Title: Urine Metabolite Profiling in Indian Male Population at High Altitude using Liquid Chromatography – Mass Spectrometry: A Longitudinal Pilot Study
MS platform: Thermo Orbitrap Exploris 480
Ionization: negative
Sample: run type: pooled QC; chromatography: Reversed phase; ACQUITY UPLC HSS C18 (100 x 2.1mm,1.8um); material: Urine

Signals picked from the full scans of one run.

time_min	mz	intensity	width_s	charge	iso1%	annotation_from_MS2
0.93	267.1091	2.5e7	4	-	-
0.93	178.0504	2.1e7	7	-	-
0.95	166.0174	7.4e7	6	-	-
0.95	173.0563	2.1e7	3	-	-
0.96	243.0615	2.0e8	6	1	10	Pseudouridine, C9H12N2O6 [M-H]-
0.96	224.0228	1.0e8	4	1	5	C6H10NO6S-
0.96	133.0504	7.1e7	5	1	7	C5H9O4-
0.96	160.0611	3.5e7	4	1	8
0.96	112.0515	3.4e7	6	-	-
0.96	196.0279	3.2e7	4	1	8
0.98	129.0191	1.1e8	9	-	-	C5H5O4-
0.98	189.0399	9.6e7	5	1	6	C7H9O6-
0.98	320.0614	7.7e7	5	1	13	C11H14NO10-
0.98	341.0285	6.1e7	5	1	8
0.98	418.0284	6.0e7	5	1	15
0.98	302.0509	5.6e7	5	1	12
0.98	188.0559	3.3e7	5	1	6
0.98	355.0342	2.8e7	6	1	15
0.99	194.9269	2.3e7	4	-	-
1.01	205.0347	2.2e8	7	1	8	2-methylcitrate, C7H10O7 [M-H]-
1.01	112.0515	2.6e7	12	-	-
1.03	147.0296	1.6e8	4	1	6	Citramalic acid, C5H8O5 [M-H]-
1.03	254.9809	4.6e7	6	1	8	C6H7O9S-
1.03	125.0242	2.1e7	6	-	-
1.04	167.0206	5.0e8	4	1	6	C5H3N4O3-
1.06	335.0485	1.5e8	6	1	11	C10H7N8O6-
1.06	264.9876	9.4e7	7	1	6
1.06	168.0238	3.1e7	5	1	2
1.09	117.0192	5.7e7	7	1	4
1.11	112.9854	8.0e7	7	1	3
1.14	173.0086	4.2e8	10	1	6
1.14	129.0191	3.2e8	5	-	-	C5H5O4-
1.14	111.0086	9.5e7	5	1	6	C5H3O3-
1.14	112.9855	8.3e7	7	1	3
1.16	173.9861	6.3e7	4	1	6
1.19	129.0192	2.5e8	5	1	6	C5H5O4-
1.19	111.0086	1.0e8	7	-	-	C5H3O3-
1.20	191.0192	2.6e8	7	1	7	Citric acid, C6H8O7 [M-H]-
1.20	117.0192	2.6e7	8	-	-
1.24	128.0351	3.5e7	14	-	-
1.25	161.0451	6.6e7	8	1	7	Meglutol, C6H10O5 [M-H]-
1.25	103.0400	5.0e7	17	1	5	C4H7O3-
1.25	151.0258	2.6e7	5	1	8
1.30	293.0329	2.8e7	6	1	11	C10H13O8S-
1.33	268.9965	3.1e7	6	1	7	C7H9O9S-
1.33	232.0278	2.2e7	5	1	9	C8H10NO5S-
1.38	225.0622	7.0e7	8	1	9
1.38	246.0434	6.2e7	5	1	9	C9H12NO5S-
1.41	117.0192	2.1e7	14	-	-
1.43	173.0086	1.4e8	7	-	-
1.43	129.0191	1.2e8	8	-	-	C5H5O4-
1.43	249.0067	6.3e7	5	1	9	C8H9O7S-
1.43	111.0086	3.0e7	7	-	-
1.46	411.0590	2.3e7	6	1	14
1.48	260.0226	5.4e8	10	1	10	C9H10NO6S-
1.48	222.9911	4.0e8	6	1	6	C6H7O7S-
1.48	521.0526	7.2e7	8	1	20	C18H21N2O12S2-
1.50	178.0505	4.0e7	143	-	-
1.53	381.0485	1.4e8	6	1	14	C13H17O11S-
1.56	319.0662	4.6e7	23	1	14	C12H15O10-
1.59	190.9651	1.1e8	5	1	6	C5H3O6S-
1.59	161.0451	2.7e7	7	-	-	Meglutol, C6H10O5 [M-H]-
1.62	204.9806	7.1e7	6	1	6	C6H5O6S-
1.62	144.0663	5.9e7	12	1	7	4-acetamidobutanoate, C6H11NO3 [M-H]-
1.62	205.0347	3.1e7	8	1	9
1.66	192.9807	3.5e8	6	1	6	C5H5O6S-
1.66	214.0174	1.5e8	6	1	10
1.66	232.0278	1.4e8	6	1	9	C8H10NO5S-
1.66	216.0329	2.7e7	6	1	9
1.69	188.0018	3.3e8	6	1	7	C6H6NO4S-
1.72	263.0223	1.7e8	7	1	10	C9H11O7S-
1.72	219.0768	2.4e7	7	1	12
1.74	215.1031	3.7e8	9	1	11	C9H16N2O4 [M-H]-
1.74	324.0716	3.5e7	11	1	15	C14H14NO8-
1.77	218.0486	5.5e7	7	1	7	C8H12NO4S-
1.77	177.0096	3.3e7	5	1	6
1.82	298.0416	1.0e8	9	1	9	C9H16NO6S2-
1.82	147.0660	3.6e7	23	1	7	C6H11O4-
1.82	197.0450	3.0e7	11	1	10	C9H9O5-
1.82	396.0086	2.7e7	8	1	10
1.87	181.0362	4.2e7	6	1	7
1.87	230.1139	3.3e7	14	1	10
1.87	488.0346	2.8e7	5	1	16
1.89	188.9858	5.1e8	6	1	6	C6H5O5S-
1.89	129.0191	2.8e7	10	1	6	C5H5O4-
1.94	182.0454	2.0e8	6	1	9
1.95	204.9806	4.5e8	7	1	6	C6H5O6S-
1.97	187.1083	2.3e7	4	1	11	C8H15N2O3-
2.00	177.0222	1.0e8	12	1	7
2.00	216.0871	3.1e7	10	1	9	C9H14NO5-
2.05	234.9911	5.7e7	6	1	9	C7H7O7S-
2.05	328.0443	5.6e7	5	1	10
2.07	218.0486	2.5e8	6	1	9	C8H12NO4S-
2.09	315.0713	3.7e7	7	1	13
2.10	545.1430	7.3e7	7	1	25
2.10	642.1656	2.3e7	6	1	30
2.10	507.1464	2.1e7	5	1	23
2.12	204.9806	3.0e8	7	1	7	C6H5O6S-
2.12	424.0543	4.1e7	16	-	-
2.15	653.1816	6.2e8	10	1	30	C28H33N2O16-
